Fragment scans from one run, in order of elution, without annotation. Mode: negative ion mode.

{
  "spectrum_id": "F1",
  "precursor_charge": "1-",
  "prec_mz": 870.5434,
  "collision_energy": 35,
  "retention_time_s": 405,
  "mz_values": [112.9847, 411.9722, 781.3065, 474.5473, 442.5219, 802.5507, 401.8970, 296.0107, 105.9810],
  "intensity_values": [100, 94, 93, 90, 84, 82, 81, 77, 49]
}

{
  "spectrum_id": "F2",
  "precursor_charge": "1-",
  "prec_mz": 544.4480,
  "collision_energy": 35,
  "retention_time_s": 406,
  "mz_values": [498.3056, 480.2949, 544.4477, 391.2323, 375.2365, 303.2025, 398.0181, 155.8355, 118.0925, 399.7991, 184.0424, 174.8839, 194.1883, 177.8395],
  "intensity_values": [100, 85, 50, 8, 8, 8, 7, 7, 6, 6, 6, 6, 6, 6]
}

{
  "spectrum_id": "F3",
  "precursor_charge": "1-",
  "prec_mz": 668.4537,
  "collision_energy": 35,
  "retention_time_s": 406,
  "mz_values": [158.9747, 100.9330, 115.9201],
  "intensity_values": [100, 89, 50]
}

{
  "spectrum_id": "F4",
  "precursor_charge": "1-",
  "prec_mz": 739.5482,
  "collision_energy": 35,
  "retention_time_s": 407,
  "mz_values": [689.5577, 168.0420, 221.1536, 293.1741, 236.1048, 204.7842, 700.6751, 279.0367, 306.0278, 656.6926, 248.0573, 151.9722, 122.0806, 140.9944],
  "intensity_values": [100, 22, 8, 6, 5, 5, 5, 5, 5, 5, 4, 4, 4, 4]
}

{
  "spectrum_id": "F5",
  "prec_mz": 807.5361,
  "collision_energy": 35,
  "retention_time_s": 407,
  "mz_values": [629.5207, 761.6169, 761.4196, 102.9561, 629.3246, 603.8150, 575.8411, 225.0786, 434.3490, 138.0955, 142.8629, 116.1540, 98.0040, 103.0336],
  "intensity_values": [100, 77, 69, 49, 35, 25, 24, 22, 22, 17, 16, 12, 11, 11]
}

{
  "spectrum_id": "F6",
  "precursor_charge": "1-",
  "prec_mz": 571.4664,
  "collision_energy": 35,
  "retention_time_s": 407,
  "mz_values": [393.2303, 525.3290, 252.2026, 248.1765, 491.0247, 155.8894, 208.2133, 112.0166],
  "intensity_values": [100, 94, 48, 47, 45, 42, 40, 40]
}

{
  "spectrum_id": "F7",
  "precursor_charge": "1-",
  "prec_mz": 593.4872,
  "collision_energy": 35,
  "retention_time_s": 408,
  "mz_values": [84.0085, 466.1066, 332.9271, 256.0868, 349.9656, 338.9025],
  "intensity_values": [100, 19, 18, 17, 17, 16]
}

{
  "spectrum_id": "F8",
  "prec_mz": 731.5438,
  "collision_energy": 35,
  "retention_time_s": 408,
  "mz_values": [685.4382, 553.3406, 463.2894, 595.3873, 462.2882, 552.3401, 594.3830, 113.0245, 576.6724, 170.2208, 553.9369, 648.0107, 409.7192, 195.9804],
  "intensity_values": [100, 74, 56, 55, 42, 19, 11, 10, 8, 7, 7, 7, 7, 7]
}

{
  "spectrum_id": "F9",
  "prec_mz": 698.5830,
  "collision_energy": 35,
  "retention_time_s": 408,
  "mz_values": [106.1242, 426.8530, 386.4000, 678.9823, 106.1290, 505.0511, 116.9948, 310.0297],
  "intensity_values": [100, 99, 90, 79, 75, 74, 73, 72]
}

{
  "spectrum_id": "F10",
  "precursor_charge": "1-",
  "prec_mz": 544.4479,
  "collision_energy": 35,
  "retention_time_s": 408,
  "mz_values": [498.3059, 480.2949, 544.4484, 375.2376, 184.0427, 462.2832, 391.2323, 183.7789, 86.9770, 260.8152],
  "intensity_values": [100, 70, 16, 14, 10, 10, 7, 5, 4, 4]
}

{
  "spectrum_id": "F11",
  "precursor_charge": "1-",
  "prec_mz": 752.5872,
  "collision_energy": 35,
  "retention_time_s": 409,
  "mz_values": [692.5658, 691.5629, 690.5582, 168.0418, 169.0453, 170.0463, 220.1126, 539.7798],
  "intensity_values": [100, 17, 11, 9, 5, 4, 3, 3]
}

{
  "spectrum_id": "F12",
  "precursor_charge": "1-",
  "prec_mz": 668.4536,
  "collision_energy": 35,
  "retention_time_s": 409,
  "mz_values": [158.9745, 100.9329, 115.9199, 453.0826, 594.1591, 517.1440, 237.1617, 98.1229, 101.0633, 151.9655, 165.1826],
  "intensity_values": [100, 88, 53, 7, 7, 7, 6, 6, 6, 5, 5]
}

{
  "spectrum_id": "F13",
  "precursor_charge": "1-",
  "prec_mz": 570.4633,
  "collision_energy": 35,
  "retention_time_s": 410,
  "mz_values": [392.2349, 524.3307, 391.2322, 570.4632, 106.0085, 537.8862, 308.8487, 455.9993, 275.1237, 81.0404],
  "intensity_values": [100, 78, 41, 36, 14, 14, 13, 13, 12, 11]
}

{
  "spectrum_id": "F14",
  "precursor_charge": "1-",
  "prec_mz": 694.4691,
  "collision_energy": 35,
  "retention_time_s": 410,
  "mz_values": [158.9744, 100.9329, 115.9199, 209.9109, 627.7186, 131.8958, 392.8857],
  "intensity_values": [100, 85, 58, 4, 3, 3, 3]
}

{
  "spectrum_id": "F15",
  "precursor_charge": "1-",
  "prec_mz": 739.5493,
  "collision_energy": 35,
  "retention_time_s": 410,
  "mz_values": [689.5571, 168.0420, 236.1041, 293.1743],
  "intensity_values": [100, 12, 3, 3]
}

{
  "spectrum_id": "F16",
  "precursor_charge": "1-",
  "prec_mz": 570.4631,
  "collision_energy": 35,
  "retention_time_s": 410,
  "mz_values": [526.3354, 480.2958, 439.4402, 533.2355, 249.0838, 455.7570, 356.2139, 349.8274, 117.9340, 176.8059],
  "intensity_values": [100, 65, 38, 37, 37, 35, 35, 32, 32, 31]
}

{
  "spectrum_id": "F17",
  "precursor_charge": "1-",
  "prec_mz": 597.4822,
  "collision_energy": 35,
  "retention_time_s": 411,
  "mz_values": [566.1954, 90.0404, 166.9534, 364.2292, 89.8917, 343.3985, 90.1016, 150.0282],
  "intensity_values": [100, 97, 95, 92, 89, 85, 82, 81]
}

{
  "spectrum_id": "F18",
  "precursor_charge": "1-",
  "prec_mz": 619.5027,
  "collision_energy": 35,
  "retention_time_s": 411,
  "mz_values": [84.0085, 534.4882, 573.3459, 481.2972, 483.3008, 322.9842, 280.2635, 104.1348, 293.1840, 357.1898, 290.8932, 144.9154, 155.0008],
  "intensity_values": [100, 31, 21, 20, 20, 18, 17, 17, 16, 15, 15, 15, 14]
}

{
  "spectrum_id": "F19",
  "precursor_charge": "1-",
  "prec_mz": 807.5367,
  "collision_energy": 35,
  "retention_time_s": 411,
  "mz_values": [629.5194, 761.4199, 761.6132, 689.5588, 102.9561, 629.3255, 304.0434, 804.7805, 572.9113, 293.8770, 689.6616, 215.0626, 254.9435, 339.8106],
  "intensity_values": [100, 98, 68, 64, 48, 44, 21, 20, 18, 17, 17, 17, 17, 16]
}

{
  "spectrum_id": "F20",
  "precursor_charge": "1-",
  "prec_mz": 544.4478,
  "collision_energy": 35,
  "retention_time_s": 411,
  "mz_values": [498.3061, 480.2952, 375.2371, 462.2841, 391.2314, 185.9304, 266.8545, 156.9161, 106.1255, 89.8959],
  "intensity_values": [100, 68, 11, 6, 6, 6, 5, 5, 5, 4]
}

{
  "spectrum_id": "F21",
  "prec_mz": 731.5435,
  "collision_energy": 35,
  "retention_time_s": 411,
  "mz_values": [685.4384, 553.3398, 463.2899, 595.3881, 462.2871, 552.3383, 113.0246, 594.3831, 139.8916, 344.0097, 114.1046, 373.4623, 82.9914, 395.3048],
  "intensity_values": [100, 59, 52, 43, 31, 15, 12, 9, 7, 7, 7, 7, 6, 6]
}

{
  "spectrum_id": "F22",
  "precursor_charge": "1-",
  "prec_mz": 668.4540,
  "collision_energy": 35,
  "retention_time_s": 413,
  "mz_values": [339.6636, 158.9750, 221.8685, 492.0486, 409.7623, 344.9623],
  "intensity_values": [100, 100, 85, 84, 78, 76]
}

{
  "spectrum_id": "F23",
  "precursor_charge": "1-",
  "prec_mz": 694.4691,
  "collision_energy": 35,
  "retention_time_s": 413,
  "mz_values": [158.9745, 100.9329, 115.9199],
  "intensity_values": [100, 75, 60]
}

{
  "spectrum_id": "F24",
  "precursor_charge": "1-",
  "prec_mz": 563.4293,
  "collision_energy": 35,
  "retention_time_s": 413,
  "mz_values": [563.4297, 139.0755, 167.0705, 100.9330, 158.9747, 461.3601, 125.9995, 96.0075, 438.8258, 222.9017, 553.4973, 141.1073, 174.0268],
  "intensity_values": [100, 40, 26, 18, 16, 13, 12, 12, 12, 11, 10, 10, 10]
}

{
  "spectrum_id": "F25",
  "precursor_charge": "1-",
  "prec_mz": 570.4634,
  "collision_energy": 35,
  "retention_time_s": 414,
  "mz_values": [570.4630, 524.3322, 392.2353, 391.2327, 480.2973, 111.8527, 333.9341, 151.8750, 353.7440, 192.0451, 227.8430, 200.8916, 287.7047],
  "intensity_values": [100, 60, 45, 34, 15, 14, 14, 14, 13, 12, 12, 11, 10]
}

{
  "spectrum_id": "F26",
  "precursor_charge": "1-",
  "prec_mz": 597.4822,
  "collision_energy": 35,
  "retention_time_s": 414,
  "mz_values": [552.4971, 310.2732, 443.5131, 294.3575, 158.9894],
  "intensity_values": [100, 86, 81, 79, 77]
}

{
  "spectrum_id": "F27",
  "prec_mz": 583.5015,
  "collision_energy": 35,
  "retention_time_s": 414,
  "mz_values": [174.9551, 242.9427, 537.2071, 310.9298, 405.1119, 321.0668, 315.0614, 79.1137, 387.9208, 99.1157],
  "intensity_values": [100, 47, 46, 29, 27, 20, 19, 18, 17, 16]
}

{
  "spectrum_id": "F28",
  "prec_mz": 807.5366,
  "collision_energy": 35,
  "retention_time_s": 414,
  "mz_values": [629.5191, 761.4198, 761.6124, 628.5217, 629.3261, 431.4247, 328.8239, 327.1086, 295.8844, 128.8735, 123.8392, 124.1094, 102.8817, 94.0369],
  "intensity_values": [100, 94, 67, 31, 26, 25, 23, 23, 22, 18, 18, 17, 14, 13]
}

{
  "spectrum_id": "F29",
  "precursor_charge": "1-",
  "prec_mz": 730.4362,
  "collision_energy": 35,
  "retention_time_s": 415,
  "mz_values": [686.4310, 554.3340, 596.3831, 464.2822, 462.2842, 552.3353, 471.7839, 430.4141, 463.2862, 462.9616, 189.8956, 130.1135, 141.0855, 92.0119],
  "intensity_values": [100, 75, 42, 36, 29, 18, 17, 15, 15, 15, 11, 10, 10, 7]
}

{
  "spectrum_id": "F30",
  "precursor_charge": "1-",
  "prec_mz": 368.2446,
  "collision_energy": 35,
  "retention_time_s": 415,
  "mz_values": [324.0913, 296.0963, 224.0756, 199.0444, 198.9509, 73.0561, 114.1054],
  "intensity_values": [100, 46, 34, 32, 18, 18, 15]
}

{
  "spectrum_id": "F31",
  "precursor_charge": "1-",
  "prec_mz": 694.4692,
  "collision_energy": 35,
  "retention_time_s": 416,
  "mz_values": [158.9745, 100.9329, 115.9199, 648.5349, 572.5568, 538.7922, 468.7914],
  "intensity_values": [100, 82, 60, 5, 4, 3, 3]
}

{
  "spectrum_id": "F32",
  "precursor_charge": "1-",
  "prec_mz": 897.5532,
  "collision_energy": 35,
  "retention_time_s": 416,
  "mz_values": [112.9849, 701.5586, 379.3412, 299.1127, 306.1295, 185.1982, 568.4626, 497.0967, 240.2988, 99.1253],
  "intensity_values": [100, 65, 31, 30, 30, 28, 28, 27, 27, 15]
}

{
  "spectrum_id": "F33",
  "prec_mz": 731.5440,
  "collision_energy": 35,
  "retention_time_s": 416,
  "mz_values": [685.4388, 463.2903, 553.3405, 595.3875, 462.2876, 552.3365, 639.3311, 158.9756, 100.9335, 115.8868, 594.3833, 441.8683, 132.9433, 119.1534],
  "intensity_values": [100, 73, 71, 58, 45, 15, 13, 12, 11, 10, 10, 9, 9, 9]
}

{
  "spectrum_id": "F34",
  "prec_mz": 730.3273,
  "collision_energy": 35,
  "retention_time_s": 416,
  "mz_values": [684.4359, 462.2881, 552.3383, 594.3854, 375.2399, 100.9335, 158.9755, 115.9207, 612.3938, 715.0592, 447.2776, 639.5084, 251.1185, 376.0062],
  "intensity_values": [100, 94, 79, 75, 15, 13, 11, 7, 6, 5, 5, 5, 5, 5]
}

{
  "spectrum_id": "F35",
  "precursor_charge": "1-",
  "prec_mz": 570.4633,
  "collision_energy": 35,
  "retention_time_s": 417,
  "mz_values": [392.2347, 524.3312, 391.2324, 106.0542, 570.4661, 391.7439, 537.1403, 475.6781, 412.4766, 347.8653, 235.2129, 89.9439],
  "intensity_values": [100, 80, 55, 32, 25, 22, 22, 20, 19, 19, 18, 17]
}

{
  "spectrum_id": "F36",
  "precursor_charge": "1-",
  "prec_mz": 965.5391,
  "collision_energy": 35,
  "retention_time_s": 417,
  "mz_values": [112.9849, 248.9585, 542.5968, 934.1161, 180.8836, 341.0894, 153.0994, 114.9051, 131.9497, 112.9085, 103.9132, 98.1113],
  "intensity_values": [100, 39, 32, 30, 26, 24, 22, 20, 20, 15, 15, 13]
}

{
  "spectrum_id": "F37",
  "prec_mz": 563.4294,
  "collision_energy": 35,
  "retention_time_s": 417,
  "mz_values": [563.4291, 139.0757, 115.9200, 177.1454, 537.0930, 106.0583, 456.9590, 351.6869],
  "intensity_values": [100, 56, 18, 18, 17, 16, 15, 15]
}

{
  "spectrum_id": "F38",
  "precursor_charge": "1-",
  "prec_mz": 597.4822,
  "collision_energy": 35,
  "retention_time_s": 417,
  "mz_values": [310.2734, 552.4951, 469.0768, 226.1980, 431.7599, 89.9164, 395.1158],
  "intensity_values": [100, 60, 48, 38, 37, 33, 33]
}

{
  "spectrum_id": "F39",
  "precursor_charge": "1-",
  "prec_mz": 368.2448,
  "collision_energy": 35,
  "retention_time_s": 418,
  "mz_values": [324.0916, 224.0760, 296.0974, 199.0447, 181.0344, 92.8819, 81.9481],
  "intensity_values": [100, 59, 53, 42, 19, 18, 16]
}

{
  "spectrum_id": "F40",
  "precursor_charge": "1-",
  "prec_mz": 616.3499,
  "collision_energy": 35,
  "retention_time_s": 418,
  "mz_values": [481.2971, 571.3468, 480.2947, 376.2404, 463.2863, 555.3140, 260.8944, 113.0566, 129.9501, 197.2104, 125.9401, 182.9058, 126.9831],
  "intensity_values": [100, 81, 32, 18, 14, 12, 8, 7, 7, 7, 6, 6, 6]
}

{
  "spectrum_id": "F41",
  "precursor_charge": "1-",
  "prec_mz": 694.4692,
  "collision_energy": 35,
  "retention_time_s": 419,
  "mz_values": [100.9328, 158.9744, 115.9198, 648.5315, 243.7388, 624.8757, 89.9770, 173.9931],
  "intensity_values": [100, 93, 63, 12, 10, 10, 9, 8]
}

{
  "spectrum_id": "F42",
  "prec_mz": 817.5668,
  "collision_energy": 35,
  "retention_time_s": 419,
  "mz_values": [784.3326, 238.9953, 469.9319, 270.7605, 115.9383, 128.9317, 112.9247, 87.9468],
  "intensity_values": [100, 88, 86, 79, 63, 59, 45, 41]
}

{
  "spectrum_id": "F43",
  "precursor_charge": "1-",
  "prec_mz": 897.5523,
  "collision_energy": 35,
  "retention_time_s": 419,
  "mz_values": [112.9849, 701.5566, 180.9720, 629.3194, 658.2953, 719.3718, 748.2695, 856.0219, 220.0121, 250.1329, 180.0715, 157.9483, 104.9395],
  "intensity_values": [100, 85, 26, 23, 20, 19, 18, 17, 16, 16, 13, 13, 11]
}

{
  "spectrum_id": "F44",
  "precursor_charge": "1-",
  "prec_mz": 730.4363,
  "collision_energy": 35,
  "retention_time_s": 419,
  "mz_values": [686.4317, 554.3347, 596.3826, 462.2864, 552.3319, 464.2871, 302.7599, 216.9044],
  "intensity_values": [100, 87, 43, 29, 24, 22, 16, 14]
}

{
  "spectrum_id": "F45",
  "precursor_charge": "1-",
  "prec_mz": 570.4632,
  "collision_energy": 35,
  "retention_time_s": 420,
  "mz_values": [392.2343, 524.3309, 391.2312, 480.2948, 160.9055, 287.7364, 211.0981, 515.1347, 94.0370, 130.0188],
  "intensity_values": [100, 68, 42, 29, 19, 18, 17, 16, 15, 14]
}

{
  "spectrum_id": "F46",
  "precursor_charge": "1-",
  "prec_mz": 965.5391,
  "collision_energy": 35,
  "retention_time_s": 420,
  "mz_values": [112.9848, 248.9592, 954.4252, 302.3619, 341.3567, 170.9017, 196.2114, 142.9890, 139.8571, 128.0406],
  "intensity_values": [100, 43, 35, 31, 28, 27, 25, 25, 21, 18]
}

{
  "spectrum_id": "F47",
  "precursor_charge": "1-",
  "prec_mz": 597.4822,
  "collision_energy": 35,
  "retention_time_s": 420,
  "mz_values": [552.4996, 513.8828, 310.2727, 515.4600, 325.9780, 273.8271, 500.3611, 340.8735, 152.0323],
  "intensity_values": [100, 91, 88, 78, 75, 74, 74, 66, 63]
}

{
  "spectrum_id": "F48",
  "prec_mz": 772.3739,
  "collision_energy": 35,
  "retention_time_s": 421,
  "mz_values": [594.3807, 726.4777, 462.2842, 158.9745, 100.9329, 557.4351, 115.9199, 318.9084, 231.8364, 482.0752, 133.8880, 367.8958, 141.1768, 154.8659],
  "intensity_values": [100, 95, 76, 27, 22, 10, 9, 8, 7, 7, 7, 7, 6, 6]
}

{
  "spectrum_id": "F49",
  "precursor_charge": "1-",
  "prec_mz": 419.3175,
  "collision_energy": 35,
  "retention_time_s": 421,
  "mz_values": [89.0238, 357.2822, 148.9559, 375.2732, 156.1279, 123.8576],
  "intensity_values": [100, 48, 34, 32, 21, 20]
}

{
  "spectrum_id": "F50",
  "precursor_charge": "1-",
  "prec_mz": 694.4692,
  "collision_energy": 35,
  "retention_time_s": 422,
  "mz_values": [100.9329, 158.9744, 115.9201, 648.3354, 106.0647, 134.1100, 219.9577, 480.1050, 524.2273, 250.7533, 231.0538, 92.0749, 277.2426, 98.9199],
  "intensity_values": [100, 77, 48, 13, 12, 11, 10, 9, 9, 9, 9, 9, 8, 8]
}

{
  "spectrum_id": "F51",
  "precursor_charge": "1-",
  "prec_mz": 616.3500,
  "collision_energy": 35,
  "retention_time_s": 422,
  "mz_values": [481.2979, 571.3467, 480.2955, 555.3172, 545.0647, 180.0266, 151.8430, 77.0765, 339.1604, 446.1718, 282.7031, 155.0733],
  "intensity_values": [100, 74, 24, 16, 11, 10, 10, 9, 9, 9, 8, 8]
}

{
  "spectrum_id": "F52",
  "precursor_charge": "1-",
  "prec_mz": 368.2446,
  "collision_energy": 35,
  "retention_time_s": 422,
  "mz_values": [324.0917, 224.0758, 296.0957, 199.0439, 187.1023, 348.8182, 105.8461, 61.9685, 205.1391, 247.9655],
  "intensity_values": [100, 74, 50, 18, 17, 17, 16, 16, 14, 14]
}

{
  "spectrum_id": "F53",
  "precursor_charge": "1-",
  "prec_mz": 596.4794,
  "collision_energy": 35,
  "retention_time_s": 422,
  "mz_values": [295.2823, 374.6817, 478.4749, 397.4872, 324.4040],
  "intensity_values": [100, 96, 93, 92, 84]
}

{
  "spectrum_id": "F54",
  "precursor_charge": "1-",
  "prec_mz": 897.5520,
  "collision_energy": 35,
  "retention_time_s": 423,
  "mz_values": [112.9848, 761.4207, 719.3713, 379.1300, 321.1738, 389.8839, 230.9398, 457.7425, 736.4086, 258.0757, 202.1128, 302.0202, 256.7491, 162.8665],
  "intensity_values": [100, 72, 61, 56, 54, 53, 50, 50, 50, 47, 46, 46, 45, 43]
}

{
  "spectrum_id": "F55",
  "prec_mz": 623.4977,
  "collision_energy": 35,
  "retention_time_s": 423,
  "mz_values": [594.8835, 205.0976, 468.7755, 146.1301, 368.0861, 462.5131, 108.8921, 395.8161, 210.9285],
  "intensity_values": [100, 93, 90, 89, 88, 84, 78, 77, 76]
}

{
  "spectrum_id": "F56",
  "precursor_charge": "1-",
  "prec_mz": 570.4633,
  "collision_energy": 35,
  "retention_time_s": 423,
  "mz_values": [525.3281, 393.2298, 160.9109, 103.8734, 158.0663, 179.9399, 77.9499, 187.8101],
  "intensity_values": [100, 84, 44, 42, 42, 38, 35, 33]
}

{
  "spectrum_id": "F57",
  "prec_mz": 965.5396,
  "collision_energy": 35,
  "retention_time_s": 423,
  "mz_values": [759.6636, 700.9520, 836.2971, 112.9850, 702.2518, 389.9051, 669.6964, 189.8271, 282.8052, 106.1421, 129.0593, 181.9347, 153.9601, 148.0363],
  "intensity_values": [100, 98, 96, 95, 91, 89, 88, 84, 82, 78, 71, 70, 64, 63]
}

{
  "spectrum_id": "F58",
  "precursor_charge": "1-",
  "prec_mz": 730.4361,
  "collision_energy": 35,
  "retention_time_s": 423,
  "mz_values": [686.4320, 554.3347, 596.3810, 464.2833, 462.2861, 463.2885, 553.3376, 396.2371, 177.0555, 158.9740, 161.9796, 366.9499, 424.3994, 192.1227],
  "intensity_values": [100, 38, 34, 28, 26, 25, 13, 12, 12, 11, 10, 10, 9, 9]
}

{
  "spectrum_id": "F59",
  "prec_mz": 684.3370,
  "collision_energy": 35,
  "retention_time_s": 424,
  "mz_values": [506.3198, 638.4163, 112.9848, 505.3194, 158.9755, 582.6243, 106.0896, 580.7220, 132.0202, 269.1894, 89.0355, 291.3539, 97.9339, 100.9330],
  "intensity_values": [100, 61, 39, 33, 9, 9, 9, 8, 7, 7, 7, 7, 7, 7]
}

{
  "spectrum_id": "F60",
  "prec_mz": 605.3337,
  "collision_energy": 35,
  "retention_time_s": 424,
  "mz_values": [100.9329, 158.9745, 115.9200, 357.7872, 413.2241, 272.9710, 95.0500, 222.9218, 112.9849, 312.2305, 105.9149, 352.0100],
  "intensity_values": [100, 84, 46, 12, 11, 11, 11, 11, 10, 10, 10, 9]
}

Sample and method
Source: Homo sapiens
Acquired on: Obitrap ID-X Tribrid
Sample: material: tibial bone; method: HILIC, negative ESI, metabolomics; time: 2-10 days (fresh, pre-placement); clinical group: deceased body donor; decomposition stage: Fresh
Data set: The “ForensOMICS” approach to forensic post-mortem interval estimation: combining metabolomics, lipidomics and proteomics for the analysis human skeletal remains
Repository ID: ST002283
